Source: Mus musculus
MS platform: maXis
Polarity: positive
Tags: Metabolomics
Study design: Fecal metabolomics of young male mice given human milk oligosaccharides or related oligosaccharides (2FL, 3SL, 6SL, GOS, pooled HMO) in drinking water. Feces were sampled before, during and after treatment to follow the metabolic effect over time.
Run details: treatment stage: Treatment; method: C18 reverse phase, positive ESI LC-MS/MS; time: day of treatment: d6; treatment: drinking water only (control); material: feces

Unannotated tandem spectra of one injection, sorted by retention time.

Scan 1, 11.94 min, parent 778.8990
778.895 (100), 776.824 (20), 373.249 (15), 744.857 (14), 409.283 (12), 438.814 (12), 459.320 (12), 380.267 (11), 707.493 (11), 634.960 (11), 657.463 (11), 380.771 (11), 774.618 (10), 115.077 (10), 525.384 (10), 769.136 (10), 738.960 (10), 237.178 (10), 186.131 (10), 740.133 (10), 760.866 (10), 195.153 (10), 408.791 (10), 743.024 (10), 759.535 (10), 720.540 (10), 721.789 (10), 744.075 (10)

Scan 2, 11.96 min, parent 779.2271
779.229 (100), 438.304 (7), 547.385 (7), 197.118 (7), 409.287 (7), 489.843 (6), 723.512 (6), 776.792 (6), 622.447 (6), 408.276 (6), 489.338 (6), 380.275 (5), 157.113 (5), 344.223 (5), 759.593 (5), 467.327 (5), 763.949 (5), 433.300 (5), 525.369 (5), 342.234 (5), 273.170 (5), 576.392 (5), 186.134 (4), 294.948 (4), 518.364 (4), 233.014 (4), 208.143 (4), 488.322 (4)

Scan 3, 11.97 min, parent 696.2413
696.243 (100), 693.227 (16), 426.286 (15), 642.444 (13), 693.392 (12), 491.333 (12), 292.183 (11), 175.135 (10), 489.324 (10), 424.285 (10), 562.880 (10), 693.467 (10), 260.166 (10), 611.111 (10), 468.835 (9), 580.758 (9), 689.069 (9), 380.247 (9), 678.128 (9), 446.289 (9), 659.706 (9), 381.247 (9), 485.668 (9), 338.215 (9), 389.760 (9), 684.812 (9), 158.975 (8), 489.087 (8)

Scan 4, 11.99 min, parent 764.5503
764.552 (100), 744.869 (44), 745.199 (36), 745.875 (17), 745.536 (12), 438.803 (12), 438.305 (10), 409.777 (10), 467.819 (10), 525.871 (8), 760.877 (8), 389.266 (8), 496.349 (8), 496.859 (8), 158.967 (8), 737.530 (8), 431.302 (7), 302.216 (7), 351.738 (7), 380.257 (7), 739.532 (7), 99.082 (7), 744.793 (7), 680.489 (7), 247.845 (7), 636.907 (6), 176.804 (6), 719.635 (6)

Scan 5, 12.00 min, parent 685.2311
685.228 (100), 670.710 (23), 446.293 (21), 681.991 (21), 395.266 (20), 677.872 (20), 649.217 (18), 159.017 (16), 247.072 (16), 87.045 (16), 335.718 (15), 681.734 (15), 243.914 (14), 670.450 (14), 247.835 (14), 670.490 (14), 432.287 (14), 350.222 (13), 424.284 (13), 554.884 (13), 136.081 (13), 343.229 (13), 445.971 (13), 474.979 (13), 581.398 (13), 387.283 (12), 421.283 (12), 581.068 (12)

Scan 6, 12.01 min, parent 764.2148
764.214 (100), 745.202 (18), 744.864 (16), 745.534 (13), 409.286 (11), 467.319 (10), 409.786 (8), 438.295 (8), 496.340 (7), 554.378 (7), 761.209 (7), 613.918 (7), 761.975 (7), 380.262 (6), 760.540 (6), 186.131 (5), 525.354 (5), 389.266 (5), 761.048 (5), 342.420 (5), 745.862 (5), 461.096 (5), 729.266 (5), 759.288 (5), 762.019 (5), 302.721 (5), 762.205 (5), 188.006 (5)

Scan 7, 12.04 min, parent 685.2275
685.230 (100), 395.272 (15), 584.421 (14), 518.363 (13), 436.303 (12), 467.314 (12), 647.115 (12), 509.333 (11), 532.704 (11), 133.092 (11), 455.317 (11), 519.849 (11), 557.747 (11), 566.055 (11), 591.407 (11), 479.323 (11), 165.105 (11), 465.310 (11), 412.276 (11), 679.928 (11), 441.292 (11), 215.149 (10), 424.282 (10), 681.753 (10), 682.490 (10), 344.228 (10), 411.272 (10), 487.999 (10)

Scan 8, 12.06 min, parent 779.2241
779.226 (100), 460.309 (6), 438.300 (5), 117.094 (4), 409.281 (4), 518.852 (4), 179.119 (4), 518.356 (4), 758.294 (3), 489.833 (3), 773.519 (3), 467.327 (3), 666.460 (3), 402.273 (3), 448.316 (3), 733.768 (3), 509.861 (3), 665.459 (3), 447.303 (3), 433.296 (3), 547.451 (3), 343.232 (3), 777.442 (2), 744.285 (2), 148.945 (2), 774.876 (2), 777.681 (2), 244.195 (2)

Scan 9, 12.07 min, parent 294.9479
115.968 (100), 117.963 (75), 90.979 (23), 158.967 (22), 119.963 (21), 133.978 (21), 254.145 (18), 229.967 (15), 212.063 (11), 125.101 (11), 153.998 (10), 254.313 (10), 181.148 (10), 254.180 (9), 247.974 (9), 118.969 (9), 229.051 (9), 132.968 (9), 163.037 (9), 251.963 (9), 254.288 (8), 231.957 (8), 293.190 (8), 211.961 (7), 187.028 (7), 116.975 (7), 135.974 (7), 159.039 (7)

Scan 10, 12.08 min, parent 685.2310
685.227 (100), 438.302 (13), 525.370 (12), 535.355 (11), 651.445 (11), 342.227 (11), 151.098 (11), 343.230 (11), 584.393 (11), 655.907 (11), 388.242 (10), 440.961 (10), 363.916 (10), 395.260 (10), 656.524 (10), 417.365 (10), 417.231 (10), 266.202 (10), 281.704 (10), 233.902 (9), 343.892 (9), 484.661 (9), 251.014 (9), 446.304 (9), 483.822 (9), 494.006 (9), 499.518 (9), 174.075 (9)

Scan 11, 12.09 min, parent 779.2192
779.219 (100), 431.289 (9), 460.309 (6), 496.341 (4), 518.835 (4), 438.301 (4), 460.808 (4), 563.387 (4), 549.377 (4), 547.383 (3), 518.352 (3), 467.321 (3), 518.871 (3), 373.242 (3), 547.872 (3), 710.833 (3), 506.345 (3), 551.381 (3), 343.232 (3), 525.866 (3), 583.403 (3), 505.339 (3), 665.438 (3), 634.449 (3), 576.411 (3), 380.257 (3), 458.815 (3), 433.277 (3)

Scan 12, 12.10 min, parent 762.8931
409.283 (100), 380.258 (92), 467.323 (83), 389.259 (81), 505.352 (79), 117.093 (74), 438.300 (73), 737.515 (69), 409.781 (53), 759.874 (53), 447.306 (50), 621.434 (50), 371.248 (50), 496.342 (50), 496.845 (50), 342.233 (47), 186.133 (45), 351.230 (42), 400.271 (41), 291.225 (40), 438.802 (39), 691.488 (39), 679.476 (38), 273.188 (37), 467.821 (36), 487.337 (36), 699.981 (36), 525.864 (35)

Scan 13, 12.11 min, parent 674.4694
674.467 (100), 150.102 (30), 495.702 (24), 395.257 (21), 327.240 (21), 255.166 (18), 649.722 (18), 446.335 (17), 117.096 (16), 503.335 (16), 600.432 (16), 638.190 (16), 460.298 (16), 315.199 (15), 576.905 (15), 672.807 (15), 450.958 (15), 173.084 (14), 410.753 (14), 511.341 (14), 666.865 (14), 401.285 (14), 605.924 (14), 363.213 (14), 399.140 (14), 400.933 (14), 524.351 (14), 598.772 (14)

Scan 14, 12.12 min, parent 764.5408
764.542 (100), 525.359 (6), 409.783 (3), 744.847 (3), 438.297 (3), 467.318 (3), 496.839 (3), 447.303 (3), 679.471 (3), 371.248 (3), 563.386 (3), 583.402 (3), 554.385 (3), 505.347 (2), 438.800 (2), 409.275 (2), 380.758 (2), 273.189 (2), 158.970 (2), 680.464 (2), 380.256 (2), 554.884 (2), 496.344 (2), 400.274 (2), 175.138 (2), 745.868 (2), 622.481 (2), 724.495 (2)

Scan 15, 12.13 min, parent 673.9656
673.968 (100), 395.256 (51), 419.272 (42), 511.343 (41), 328.223 (39), 166.130 (39), 577.385 (37), 488.995 (35), 577.875 (35), 415.950 (34), 569.915 (34), 345.221 (33), 474.011 (32), 454.294 (32), 670.703 (32), 637.706 (31), 337.216 (31), 427.227 (30), 489.822 (30), 349.214 (30), 185.015 (29), 404.243 (29), 314.693 (29), 343.222 (28), 403.763 (28), 425.766 (28), 473.165 (28), 298.989 (28)

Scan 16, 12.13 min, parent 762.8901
496.340 (100), 467.317 (97), 496.841 (75), 447.305 (74), 342.227 (73), 409.274 (71), 438.299 (71), 186.127 (68), 525.365 (58), 679.473 (54), 744.505 (53), 759.858 (52), 389.260 (51), 621.420 (51), 612.427 (50), 409.783 (43), 554.383 (43), 738.529 (40), 467.822 (37), 390.261 (36), 554.887 (34), 759.243 (33), 737.516 (32), 380.253 (31), 351.229 (30), 215.146 (30), 228.823 (30), 438.352 (30)

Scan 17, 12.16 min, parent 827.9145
827.913 (100), 779.217 (43), 780.223 (28), 779.546 (27), 779.871 (25), 764.213 (24), 778.883 (21), 235.163 (16), 783.890 (16), 795.566 (16), 405.294 (15), 374.240 (14), 764.261 (14), 388.252 (14), 371.254 (14), 779.322 (13), 776.266 (13), 148.021 (12), 194.123 (12), 409.262 (12), 554.881 (12), 814.892 (12), 764.535 (12), 417.780 (11), 495.828 (11), 364.236 (11), 619.944 (11), 291.213 (11)

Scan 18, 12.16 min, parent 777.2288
438.295 (100), 431.279 (82), 402.262 (81), 467.309 (81), 215.141 (73), 438.800 (68), 447.306 (59), 554.375 (56), 574.110 (54), 460.307 (48), 663.466 (46), 433.293 (46), 277.212 (45), 669.977 (44), 495.328 (44), 766.532 (44), 432.288 (43), 286.177 (42), 344.722 (41), 380.248 (40), 607.406 (40), 666.976 (40), 730.814 (40), 115.075 (39), 489.339 (39), 575.390 (39), 736.473 (39), 746.998 (39)

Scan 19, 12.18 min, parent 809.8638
764.536 (100), 764.875 (63), 764.207 (56), 765.548 (38), 765.207 (35), 453.801 (21), 186.125 (15), 764.968 (14), 79.065 (14), 96.924 (14), 408.273 (13), 438.301 (13), 684.972 (13), 743.741 (13), 763.606 (13), 743.513 (12), 748.737 (12), 260.181 (12), 409.268 (12), 709.824 (12), 764.639 (12), 424.275 (12), 467.807 (12), 562.308 (12), 274.979 (11), 409.773 (11), 674.734 (11), 765.631 (11)

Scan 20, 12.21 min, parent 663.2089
663.207 (100), 482.318 (23), 255.064 (20), 661.469 (19), 540.870 (16), 508.363 (12), 620.444 (12), 657.241 (12), 411.186 (11), 288.205 (11), 380.251 (11), 445.292 (11), 470.003 (10), 188.105 (10), 427.297 (10), 446.287 (10), 583.386 (10), 648.696 (9), 411.271 (9), 444.889 (9), 253.041 (9), 453.819 (9), 544.965 (9), 177.021 (9), 641.446 (9), 117.090 (9), 425.958 (9), 525.374 (9)

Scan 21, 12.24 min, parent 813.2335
813.238 (100), 764.536 (88), 764.877 (61), 764.201 (44), 765.203 (31), 409.276 (10), 765.551 (10), 525.182 (9), 516.287 (9), 554.393 (9), 795.879 (9), 453.316 (8), 457.098 (8), 787.293 (8), 717.993 (8), 764.725 (8), 524.850 (8), 763.865 (7), 99.080 (7), 266.176 (7), 598.424 (7), 764.132 (7), 438.296 (7), 604.450 (7), 291.217 (7), 482.328 (7), 541.119 (6), 781.538 (6)

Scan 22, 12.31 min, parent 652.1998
652.198 (100), 497.338 (26), 649.881 (26), 175.005 (24), 343.195 (24), 561.363 (21), 545.391 (20), 621.427 (20), 569.387 (20), 342.228 (19), 554.912 (19), 395.255 (18), 166.999 (18), 542.479 (18), 115.078 (18), 444.285 (17), 526.353 (17), 419.259 (17), 405.261 (17), 496.843 (17), 555.357 (17), 315.201 (17), 431.787 (17), 245.079 (16), 517.846 (16), 313.177 (16), 371.245 (16), 433.275 (16)

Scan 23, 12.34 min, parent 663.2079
663.209 (100), 583.396 (16), 496.337 (13), 226.956 (12), 515.989 (12), 459.303 (12), 116.006 (12), 278.004 (11), 482.244 (11), 606.397 (10), 642.433 (10), 257.128 (9), 512.347 (9), 508.663 (9), 541.392 (9), 552.056 (9), 228.027 (9), 272.742 (9), 101.104 (9), 158.970 (9), 424.274 (9), 466.304 (9), 546.377 (9), 397.256 (9), 577.896 (8)

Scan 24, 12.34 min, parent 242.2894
242.289 (100), 142.162 (68), 100.114 (39), 186.226 (29), 132.966 (19), 184.208 (15), 187.228 (14), 146.102 (12), 103.129 (12), 108.058 (12), 116.972 (11), 110.061 (10), 192.879 (10), 143.169 (10), 156.085 (9), 185.215 (9), 92.058 (9), 86.098 (9), 145.958 (9), 130.161 (9), 240.174 (8), 130.955 (8), 182.066 (8), 180.177 (7), 115.968 (7), 183.832 (7), 229.898 (6)

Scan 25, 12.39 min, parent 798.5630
798.565 (100), 223.817 (10), 634.452 (10), 754.881 (10), 525.325 (9), 525.849 (9), 795.461 (8), 680.599 (8), 525.355 (8), 681.471 (8), 322.207 (8), 289.141 (8), 632.441 (8), 635.434 (8), 724.657 (8), 795.959 (8), 671.522 (7), 335.717 (7), 576.412 (7), 750.507 (7), 764.212 (7), 99.083 (7), 460.792 (7), 497.858 (7), 374.290 (7), 186.123 (6), 354.981 (6), 431.783 (6)

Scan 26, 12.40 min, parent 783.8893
783.887 (100), 764.535 (15), 737.524 (15), 764.585 (12), 764.201 (11), 87.046 (9), 467.304 (9), 380.252 (8), 409.286 (8), 447.300 (8), 699.739 (8), 780.787 (8), 738.460 (8), 769.276 (8), 390.264 (8), 758.534 (8), 371.764 (7), 408.286 (7), 688.740 (7), 525.365 (7), 693.354 (7), 438.303 (7), 232.931 (7), 331.204 (7), 754.068 (7), 781.310 (7), 425.142 (7), 467.316 (7)

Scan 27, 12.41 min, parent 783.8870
783.884 (100), 764.202 (18), 680.469 (10), 380.251 (9), 679.471 (9), 525.365 (8), 764.879 (8), 583.393 (7), 764.548 (7), 215.151 (7), 371.257 (7), 765.051 (6), 496.356 (6), 641.942 (6), 496.828 (6), 776.032 (6), 487.334 (5), 409.788 (5), 438.788 (5), 765.238 (5), 493.661 (5), 186.130 (5), 408.265 (5), 764.661 (5), 692.981 (5), 711.238 (5), 273.202 (5), 380.112 (5)

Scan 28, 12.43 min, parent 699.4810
699.483 (100), 158.966 (35), 460.313 (31), 590.393 (31), 569.374 (30), 429.170 (28), 696.465 (27), 696.000 (27), 412.283 (26), 144.076 (25), 517.010 (25), 402.936 (24), 425.965 (24), 681.775 (24), 688.102 (24), 366.230 (23), 402.265 (23), 680.711 (23), 685.237 (23), 548.363 (22), 554.880 (22), 431.098 (22), 507.341 (22), 696.218 (22), 388.263 (21), 511.325 (21), 504.841 (21), 628.601 (21)

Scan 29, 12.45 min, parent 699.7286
699.731 (100), 395.258 (15), 158.968 (13), 685.219 (12), 534.369 (12), 426.971 (12), 439.796 (11), 292.187 (11), 387.248 (11), 388.231 (11), 157.125 (10), 233.932 (10), 476.319 (10), 662.990 (10), 394.756 (10), 490.172 (10), 538.384 (10), 577.866 (10), 696.254 (10), 637.774 (10), 554.406 (10), 535.350 (9), 671.293 (9), 599.403 (9), 226.949 (9), 467.314 (9), 621.998 (9), 677.508 (9)

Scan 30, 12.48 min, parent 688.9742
688.970 (100), 519.833 (19), 518.361 (19), 347.210 (19), 196.136 (14), 417.251 (14), 336.209 (13), 598.409 (13), 401.261 (13), 649.445 (13), 133.093 (12), 460.304 (12), 373.912 (12), 402.265 (12), 467.244 (12), 185.047 (12), 625.757 (12), 381.234 (12), 411.940 (12), 619.403 (11), 178.914 (11), 199.009 (11), 415.154 (11), 555.380 (11), 649.962 (11), 669.960 (11), 686.803 (11), 343.229 (11)

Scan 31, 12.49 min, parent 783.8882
783.889 (100), 467.312 (8), 525.362 (6), 186.126 (5), 764.540 (5), 351.233 (5), 175.135 (5), 554.379 (5), 711.260 (4), 409.275 (4), 555.391 (4), 448.304 (4), 438.810 (4), 496.340 (4), 197.118 (4), 467.824 (4), 438.296 (4), 743.260 (3), 373.229 (3), 583.410 (3), 679.470 (3), 697.447 (3), 648.463 (3), 757.066 (3), 257.073 (3), 767.005 (3), 467.519 (3), 495.354 (3)

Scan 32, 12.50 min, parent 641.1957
641.194 (100), 496.340 (35), 371.248 (28), 637.425 (26), 502.842 (21), 547.892 (20), 351.219 (20), 397.274 (18), 389.259 (17), 415.945 (17), 445.762 (17), 327.074 (17), 350.284 (17), 598.390 (17), 467.816 (16), 591.398 (16), 175.142 (16), 417.267 (16), 583.404 (16), 211.034 (16), 335.163 (16), 489.830 (16), 372.231 (15), 409.302 (15), 503.337 (15), 446.291 (15), 471.176 (15), 487.664 (15)

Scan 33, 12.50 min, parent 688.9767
688.979 (100), 612.418 (13), 673.924 (12), 425.269 (11), 380.248 (11), 457.077 (11), 607.425 (11), 490.354 (11), 440.289 (10), 118.097 (10), 478.971 (10), 520.129 (10), 670.960 (10), 362.239 (10), 555.356 (10), 677.479 (10), 216.929 (10), 543.341 (10), 626.435 (10), 409.250 (9), 526.369 (9), 606.402 (9), 671.459 (9), 489.338 (9), 632.915 (9), 411.275 (9), 682.466 (9), 87.045 (9)

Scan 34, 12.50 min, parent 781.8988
467.320 (100), 554.378 (94), 496.340 (90), 438.297 (78), 409.277 (75), 467.813 (67), 736.515 (67), 555.386 (60), 563.386 (59), 342.227 (58), 525.368 (58), 679.474 (58), 737.519 (57), 244.171 (55), 380.256 (53), 409.778 (51), 611.412 (48), 505.341 (47), 525.868 (47), 233.173 (46), 554.900 (44), 447.297 (43), 526.847 (41), 611.921 (41), 612.421 (40), 774.898 (40), 429.296 (38), 437.286 (38)

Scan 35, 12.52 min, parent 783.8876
783.887 (100), 438.297 (6), 496.339 (6), 409.276 (5), 738.519 (4), 186.130 (3), 554.381 (3), 117.093 (3), 467.811 (3), 496.847 (3), 554.895 (3), 613.431 (3), 157.103 (3), 467.316 (3), 313.213 (3), 525.369 (3), 487.343 (2), 526.367 (2), 389.259 (2), 438.805 (2), 447.305 (2), 437.286 (2), 380.254 (2), 610.368 (2), 679.479 (2), 379.245 (2), 322.220 (2), 409.776 (2)

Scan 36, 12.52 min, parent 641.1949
641.198 (100), 489.328 (39), 255.065 (30), 184.894 (28), 437.206 (22), 498.345 (22), 591.402 (22), 508.393 (21), 446.296 (21), 395.287 (20), 381.279 (19), 417.759 (19), 633.730 (19), 453.797 (19), 162.998 (19), 272.154 (19), 417.235 (19), 445.287 (19), 567.406 (19), 403.219 (18), 638.543 (18), 117.094 (18), 313.238 (18), 505.350 (18), 603.775 (18), 227.903 (18), 453.319 (18), 403.019 (18)

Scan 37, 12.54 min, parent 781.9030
409.276 (100), 670.459 (96), 389.257 (93), 679.470 (90), 779.174 (85), 680.482 (83), 447.300 (81), 563.382 (72), 380.752 (66), 438.297 (66), 699.997 (65), 737.522 (65), 487.334 (63), 554.877 (63), 525.369 (62), 343.228 (60), 496.845 (54), 641.458 (54), 496.340 (53), 313.199 (50), 778.867 (48), 780.328 (46), 718.061 (45), 525.870 (44)

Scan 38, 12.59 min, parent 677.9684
677.970 (100), 380.261 (46), 593.382 (34), 591.407 (33), 362.935 (33), 327.229 (32), 547.901 (31), 90.997 (28), 674.755 (28), 511.842 (28), 592.399 (28), 661.482 (28), 466.295 (27), 391.930 (27), 438.784 (27), 676.222 (27), 408.274 (26), 489.654 (26), 269.083 (26), 409.776 (26), 99.085 (25), 426.274 (25), 201.138 (25), 548.385 (25), 667.411 (25), 675.112 (25), 475.163 (25), 377.218 (24)

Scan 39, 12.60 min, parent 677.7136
677.715 (100), 373.238 (30), 490.309 (24), 339.195 (19), 659.560 (17), 172.108 (16), 203.090 (15), 647.379 (15), 147.002 (15), 367.230 (15), 640.956 (14), 430.960 (14), 461.289 (14), 329.187 (14), 374.258 (14), 519.357 (14), 238.989 (14), 473.283 (14), 519.324 (14), 675.244 (14), 267.842 (14), 453.805 (14), 301.044 (13), 482.819 (13), 371.754 (13), 456.180 (13), 142.876 (13), 351.225 (13)

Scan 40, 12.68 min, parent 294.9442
115.967 (100), 117.961 (69), 158.965 (53), 119.956 (32), 254.287 (23), 133.976 (22), 211.948 (19), 247.973 (17), 90.978 (16), 110.063 (15), 120.965 (14), 118.962 (14), 173.080 (13), 168.084 (12), 229.125 (12), 172.092 (12), 126.967 (12), 247.192 (12), 235.101 (12), 116.971 (11), 76.933 (11), 221.164 (10), 135.974 (10), 209.143 (10), 189.139 (10), 239.111 (10), 234.093 (9), 253.822 (9)

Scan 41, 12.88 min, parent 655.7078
655.708 (100), 321.208 (14), 396.948 (13), 357.235 (13), 424.273 (12), 482.833 (12), 388.267 (11), 547.859 (11), 252.163 (11), 333.008 (11), 460.654 (11), 628.720 (11), 319.230 (11), 496.330 (11), 563.397 (11), 652.412 (11), 303.149 (10), 284.813 (10), 383.043 (10), 153.065 (10), 517.362 (10), 538.864 (10), 186.133 (10), 533.359 (10), 299.212 (10), 428.777 (10), 206.990 (9), 263.113 (9)

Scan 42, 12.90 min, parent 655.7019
655.703 (100), 569.401 (27), 380.270 (26), 387.253 (26), 496.318 (23), 186.130 (22), 90.982 (21), 400.262 (21), 429.319 (20), 576.889 (20), 209.863 (20), 313.214 (20), 213.014 (19), 431.787 (19), 495.017 (19), 415.348 (19), 611.435 (19), 620.943 (19), 383.070 (18), 620.403 (18), 591.903 (18), 619.428 (17), 388.075 (17), 409.282 (17), 437.859 (17), 427.172 (17), 564.917 (17), 350.995 (16)

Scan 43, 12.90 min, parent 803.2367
803.236 (100), 467.322 (21), 438.808 (15), 736.891 (13), 409.283 (13), 739.938 (11), 143.113 (10), 447.304 (10), 226.956 (9), 273.697 (9), 769.284 (9), 496.839 (9), 389.278 (8), 554.879 (8), 195.149 (8), 244.172 (8), 438.299 (8), 612.423 (8), 387.237 (8), 498.451 (8), 783.865 (8), 554.369 (8), 774.841 (8), 175.134 (7), 447.357 (7), 476.255 (7), 656.857 (7), 622.447 (7)

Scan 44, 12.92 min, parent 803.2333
803.233 (100), 380.258 (19), 554.384 (15), 467.307 (14), 795.561 (12), 505.341 (12), 583.909 (11), 438.305 (11), 247.841 (10), 409.766 (10), 525.858 (10), 563.393 (10), 332.231 (9), 761.585 (9), 612.914 (9), 786.054 (9), 354.995 (9), 379.245 (8), 761.766 (8), 496.841 (8), 722.131 (8), 458.152 (8), 574.893 (8), 783.550 (7), 438.804 (7), 197.112 (7), 621.433 (7), 738.506 (7)

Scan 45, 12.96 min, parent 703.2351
703.235 (100), 327.879 (20), 455.968 (20), 158.968 (19), 129.060 (19), 392.253 (19), 511.864 (19), 522.692 (19), 381.240 (18), 641.434 (17), 159.981 (16), 627.428 (16), 570.364 (16), 621.463 (16), 329.247 (16), 115.076 (16), 424.776 (16), 526.695 (16), 512.683 (15), 518.352 (15), 554.387 (15), 103.080 (15), 700.836 (15), 144.078 (15), 583.413 (15), 175.037 (14), 575.389 (14), 579.736 (14)

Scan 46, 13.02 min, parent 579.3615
579.361 (100), 327.236 (21), 343.224 (17), 328.247 (12), 240.035 (10), 275.133 (10), 361.183 (10), 146.915 (9), 189.049 (9), 439.158 (9), 305.114 (9), 175.039 (9), 429.163 (9), 291.087 (9), 269.090 (8), 279.202 (8), 299.040 (8), 417.229 (8), 226.067 (8), 255.058 (8), 327.199 (8), 493.329 (8), 235.016 (8), 285.162 (8), 295.082 (8), 465.226 (8), 257.143 (8), 311.018 (8)

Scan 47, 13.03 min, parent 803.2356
803.232 (100), 409.276 (11), 641.436 (9), 612.415 (8), 497.341 (7), 496.331 (7), 554.374 (7), 525.356 (7), 438.809 (7), 438.292 (6), 467.314 (6), 524.872 (6), 273.161 (6), 313.226 (6), 157.100 (6), 389.257 (6), 526.368 (5), 774.087 (5), 293.040 (5), 175.139 (5), 613.937 (5), 384.288 (5), 583.404 (5), 247.840 (5), 405.156 (5), 467.832 (5), 489.151 (5), 792.581 (5)

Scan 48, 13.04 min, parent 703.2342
703.232 (100), 634.432 (20), 158.977 (20), 583.395 (20), 503.339 (19), 337.213 (17), 575.349 (16), 294.953 (16), 221.002 (16), 401.937 (15), 409.260 (15), 322.216 (15), 562.047 (15), 661.055 (15), 460.814 (15), 228.888 (14), 467.818 (14), 330.205 (14), 416.288 (14), 640.411 (14), 223.147 (13), 665.951 (13), 445.953 (13), 664.459 (13), 411.273 (13), 699.751 (13), 512.330 (13), 117.057 (13)

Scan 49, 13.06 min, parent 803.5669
803.566 (100), 467.312 (15), 467.813 (14), 226.958 (11), 745.946 (11), 758.453 (10), 612.445 (9), 762.005 (9), 641.468 (9), 273.194 (9), 801.034 (8), 583.399 (8), 791.876 (8), 495.326 (8), 555.885 (8), 737.506 (8), 793.516 (8), 799.384 (8), 177.126 (8), 800.891 (8), 409.771 (8), 117.096 (8), 267.168 (8), 116.958 (7), 247.840 (7), 305.878 (7), 524.338 (7), 554.367 (7)

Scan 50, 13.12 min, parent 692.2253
692.223 (100), 519.330 (36), 688.683 (22), 474.312 (21), 569.888 (21), 668.554 (21), 371.252 (21), 388.258 (21), 455.300 (20), 546.048 (20), 376.908 (19), 409.308 (19), 591.386 (19), 343.214 (19), 315.076 (19), 411.963 (19), 453.813 (18), 352.220 (18), 489.991 (18), 533.858 (18), 284.822 (18), 363.233 (18), 374.219 (18), 542.019 (18), 172.105 (18), 405.280 (18), 418.220 (18), 525.347 (18)

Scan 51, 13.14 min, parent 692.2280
692.230 (100), 221.007 (20), 525.874 (15), 172.111 (15), 276.054 (15), 191.000 (15), 450.967 (15), 263.161 (13), 423.261 (13), 367.230 (13), 283.087 (13), 367.905 (13), 424.292 (13), 371.747 (12), 242.762 (12), 365.997 (12), 183.105 (12), 554.403 (12), 336.204 (12), 547.393 (12), 653.117 (12), 342.241 (11), 525.350 (11), 565.049 (11), 342.215 (11), 351.225 (11), 526.362 (11), 539.362 (11)
